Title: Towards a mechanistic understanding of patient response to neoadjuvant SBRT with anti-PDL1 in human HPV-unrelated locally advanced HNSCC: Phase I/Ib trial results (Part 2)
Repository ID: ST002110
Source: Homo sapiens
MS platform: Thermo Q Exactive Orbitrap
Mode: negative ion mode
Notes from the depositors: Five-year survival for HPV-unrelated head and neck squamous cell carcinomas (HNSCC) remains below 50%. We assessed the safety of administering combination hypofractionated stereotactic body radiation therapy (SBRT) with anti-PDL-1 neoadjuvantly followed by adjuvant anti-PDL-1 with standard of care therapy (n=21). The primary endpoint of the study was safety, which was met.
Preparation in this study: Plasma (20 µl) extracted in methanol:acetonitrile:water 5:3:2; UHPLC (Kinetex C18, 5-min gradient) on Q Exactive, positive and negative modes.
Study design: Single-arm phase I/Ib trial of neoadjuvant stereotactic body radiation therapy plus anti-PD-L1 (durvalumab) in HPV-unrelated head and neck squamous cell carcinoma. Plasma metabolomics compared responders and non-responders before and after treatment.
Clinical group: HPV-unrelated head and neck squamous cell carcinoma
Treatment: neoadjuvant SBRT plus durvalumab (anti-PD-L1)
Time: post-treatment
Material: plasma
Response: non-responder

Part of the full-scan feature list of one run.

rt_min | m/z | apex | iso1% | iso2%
3.78 | 156.056 | 6.0e4 | - | -
3.78 | 240.100 | 5.7e4 | - | -
3.78 | 67.029 | 5.7e4 | - | -
3.78 | 187.073 | 5.7e4 | - | -
3.78 | 205.072 | 5.3e4 | - | -
3.78 | 204.088 | 5.3e4 | - | -
3.78 | 123.066 | 5.3e4 | - | -
3.78 | 236.971 | 5.2e4 | - | -
3.78 | 178.061 | 5.2e4 | - | -
3.78 | 554.347 | 5.1e4 | - | -
3.78 | 137.082 | 4.9e4 | - | -
3.78 | 142.040 | 4.9e4 | - | -
3.78 | 187.009 | 4.7e4 | - | -
3.78 | 203.092 | 4.6e4 | - | -
3.78 | 93.044 | 4.5e4 | - | -
3.78 | 253.809 | 4.4e4 | - | -
3.78 | 254.116 | 4.4e4 | - | -
3.78 | 201.077 | 4.3e4 | - | -
3.78 | 199.073 | 4.2e4 | - | -
3.78 | 191.093 | 4.1e4 | - | -
3.78 | 202.109 | 4.1e4 | - | -
3.78 | 288.778 | 4.1e4 | - | -
3.78 | 286.912 | 4.1e4 | - | -
3.78 | 243.100 | 4.1e4 | - | -
3.78 | 175.098 | 4.1e4 | - | -
3.78 | 192.077 | 3.8e4 | - | -
3.78 | 229.084 | 3.8e4 | - | -
3.78 | 176.093 | 3.6e4 | - | -
3.78 | 241.120 | 3.5e4 | - | -
3.78 | 188.971 | 3.5e4 | - | -
3.78 | 164.082 | 3.4e4 | - | -
3.78 | 151.061 | 3.4e4 | - | -
3.78 | 125.899 | 3.2e4 | - | -
3.78 | 166.061 | 3.1e4 | - | -
3.78 | 733.551 | 3.1e4 | - | -
3.78 | 568.362 | 3.0e4 | - | -
3.78 | 169.051 | 2.9e4 | - | -
3.78 | 180.077 | 2.9e4 | - | -
3.78 | 193.072 | 2.7e4 | - | -
3.78 | 219.088 | 2.5e4 | - | -
3.78 | 138.018 | 2.2e4 | - | -
3.78 | 776.545 | 2.1e4 | - | -
3.78 | 845.668 | 1.8e4 | - | -
3.79 | 73.028 | 1.3e5 | - | -
3.79 | 241.144 | 1.3e5 | - | -
3.79 | 131.035 | 9.2e4 | - | -
3.79 | 279.233 | 6.4e4 | - | -
3.79 | 215.128 | 5.9e4 | - | -
3.79 | 229.144 | 5.6e4 | - | -
3.79 | 132.899 | 5.2e4 | - | -
3.79 | 315.181 | 5.0e4 | - | -
3.79 | 232.924 | 4.4e4 | - | -
3.79 | 145.086 | 3.8e4 | - | -
3.79 | 212.926 | 3.6e4 | - | -
3.79 | 295.807 | 3.6e4 | - | -
3.79 | 234.920 | 2.8e4 | - | -
3.79 | 231.123 | 2.4e4 | - | -
3.79 | 183.102 | 2.3e4 | - | -
3.79 | 169.086 | 1.9e4 | - | -
3.79 | 309.102 | 1.6e4 | - | -
3.79 | 171.102 | 1.3e5 | - | -
3.79 | 243.160 | 1.3e5 | - | -
3.79 | 174.953 | 9.5e4 | - | -
3.79 | 173.117 | 9.3e4 | - | -
3.79 | 240.160 | 7.0e4 | - | -
3.79 | 647.428 | 5.1e4 | 54 | -
3.79 | 185.117 | 4.5e4 | - | -
3.79 | 88.039 | 3.4e4 | - | -
3.79 | 142.981 | 3.3e4 | - | -
3.79 | 633.412 | 3.0e4 | - | -
3.79 | 245.139 | 2.4e4 | - | -
3.79 | 259.155 | 2.3e4 | - | -
3.79 | 287.186 | 1.6e4 | - | -
3.80 | 283.191 | 1.3e5 | - | -
3.80 | 275.054 | 4.1e4 | - | -
3.80 | 130.086 | 3.7e4 | - | -
3.80 | 293.176 | 3.4e4 | - | -
3.80 | 269.176 | 3.3e4 | - | -
3.80 | 215.165 | 3.2e4 | - | -
3.80 | 257.176 | 3.0e4 | - | -
3.80 | 199.133 | 3.0e4 | - | -
3.80 | 270.208 | 3.0e4 | - | -
3.80 | 348.997 | 2.9e4 | - | -
3.80 | 225.185 | 2.7e4 | - | -
3.80 | 138.969 | 2.4e4 | - | -
3.80 | 273.171 | 2.3e4 | - | -
3.80 | 116.070 | 2.2e4 | - | -
3.80 | 203.030 | 1.6e4 | - | -
3.81 | 176.948 | 1.4e5 | - | -
3.81 | 154.946 | 1.1e5 | - | -
3.81 | 282.207 | 1.1e5 | - | -
3.81 | 187.133 | 9.7e4 | - | -
3.81 | 347.003 | 9.0e4 | - | -
3.81 | 156.996 | 5.8e4 | - | -
3.81 | 201.149 | 5.1e4 | - | -
3.81 | 285.207 | 3.9e4 | - | -
3.81 | 227.201 | 3.9e4 | - | -
3.81 | 213.149 | 3.2e4 | - | -
3.81 | 195.050 | 3.0e4 | - | -
3.81 | 299.044 | 3.0e4 | - | -
3.81 | 156.000 | 2.6e4 | - | -
3.81 | 173.957 | 2.6e4 | - | -
3.81 | 241.074 | 2.5e4 | - | -
3.81 | 145.031 | 2.5e4 | - | -
3.81 | 131.016 | 1.8e4 | - | -
3.81 | 164.071 | 1.6e4 | - | -
3.81 | 177.948 | 1.4e4 | - | -
3.81 | 285.989 | 1.3e5 | - | -
3.81 | 217.144 | 2.8e4 | - | -
3.81 | 229.180 | 2.5e4 | - | -
3.81 | 964.649 | 2.5e4 | - | -
3.81 | 227.165 | 2.5e4 | - | -
3.81 | 174.991 | 1.9e4 | - | -
3.81 | 351.997 | 1.9e4 | - | -
3.81 | 123.968 | 1.7e4 | - | -
3.81 | 232.979 | 1.5e4 | - | -
3.82 | 215.009 | 1.1e5 | - | -
3.82 | 236.916 | 8.4e4 | - | -
3.82 | 146.023 | 4.9e4 | - | -
3.82 | 171.019 | 3.3e4 | - | -
3.82 | 173.995 | 1.7e4 | - | -
3.82 | 97.974 | 1.6e4 | - | -
3.82 | 162.019 | 1.5e4 | - | -
3.82 | 292.900 | 1.2e4 | - | -
3.83 | 231.160 | 3.3e4 | - | -
3.83 | 118.941 | 1.8e4 | - | -
3.83 | 169.122 | 1.0e4 | - | -
3.83 | 76.969 | 1.5e5 | - | -
3.83 | 171.138 | 1.1e5 | - | -
3.83 | 196.885 | 3.6e4 | - | -
3.83 | 376.226 | 3.0e4 | - | -
3.83 | 243.196 | 2.5e4 | - | -
3.83 | 636.261 | 1.6e4 | - | -
3.83 | 93.000 | 1.5e4 | - | -
3.84 | 178.944 | 9.6e4 | - | -
3.84 | 238.911 | 8.2e4 | - | -
3.84 | 199.896 | 4.8e4 | - | -
3.84 | 271.228 | 4.0e4 | - | -
3.84 | 554.301 | 3.4e4 | - | -
3.84 | 307.958 | 3.0e4 | - | -
3.84 | 433.236 | 2.9e4 | - | -
3.84 | 818.554 | 2.8e4 | - | -
3.84 | 269.212 | 2.7e4 | - | -
3.84 | 240.907 | 2.7e4 | - | -
3.84 | 245.175 | 2.2e4 | - | -
3.84 | 158.992 | 2.1e4 | - | -
3.84 | 763.560 | 2.1e4 | - | -
3.84 | 164.888 | 1.9e4 | - | -
3.84 | 309.101 | 1.7e4 | - | -
3.84 | 99.970 | 1.6e4 | - | -
3.84 | 259.191 | 1.6e4 | - | -
3.84 | 206.905 | 1.4e4 | - | -
3.84 | 239.911 | 1.3e4 | - | -
3.84 | 504.307 | 1.3e4 | - | -
3.84 | 257.212 | 1.2e4 | - | -
3.84 | 137.995 | 1.1e4 | - | -
3.84 | 556.298 | 1.0e4 | - | -
3.85 | 378.241 | 1.3e5 | 19 | -
3.85 | 278.870 | 4.1e4 | - | -
3.85 | 277.874 | 3.8e4 | - | -
3.85 | 185.154 | 3.1e4 | - | -
3.85 | 287.223 | 1.9e4 | - | -
3.85 | 221.066 | 1.8e4 | - | -
3.85 | 820.567 | 1.5e4 | - | -
3.85 | 273.207 | 1.4e4 | - | -
3.86 | 116.958 | 1.1e4 | - | -
3.86 | 200.892 | 9.1e4 | - | -
3.86 | 846.583 | 1.3e4 | - | -
3.86 | 160.062 | 9.3e3 | - | -
3.87 | 158.892 | 1.6e5 | - | -
3.87 | 114.935 | 1.3e5 | - | -
3.87 | 299.099 | 9.2e4 | - | -
3.87 | 329.030 | 8.8e4 | - | -
3.87 | 238.870 | 7.3e4 | - | -
3.87 | 234.872 | 6.3e4 | - | -
3.87 | 237.871 | 6.2e4 | - | -
3.87 | 161.099 | 4.4e4 | - | -
3.87 | 199.170 | 4.0e4 | - | -
3.87 | 133.013 | 3.7e4 | - | -
3.87 | 201.892 | 1.7e4 | - | -
3.87 | 240.081 | 1.7e4 | - | -
3.87 | 215.067 | 1.2e4 | - | -
3.88 | 164.010 | 5.4e4 | - | -
3.88 | 354.852 | 1.6e4 | - | -
3.88 | 196.894 | 5.0e4 | - | -
3.89 | 240.870 | 9.4e4 | - | -
3.89 | 239.871 | 3.9e4 | - | -
3.89 | 143.914 | 2.6e4 | - | -
3.89 | 299.958 | 1.2e4 | - | -
3.89 | 145.013 | 1.1e4 | - | -
3.89 | 149.060 | 9.8e3 | - | -
3.89 | 220.887 | 9.7e3 | - | -
3.89 | 147.019 | 9.1e3 | - | -
3.90 | 111.007 | 9.2e4 | - | -
3.90 | 236.870 | 3.6e4 | - | -
3.90 | 147.029 | 3.0e4 | - | -
3.90 | 171.909 | 2.5e4 | - | -
3.90 | 309.856 | 1.8e4 | - | -
3.91 | 240.076 | 3.2e4 | - | -
3.91 | 175.071 | 2.2e4 | - | -
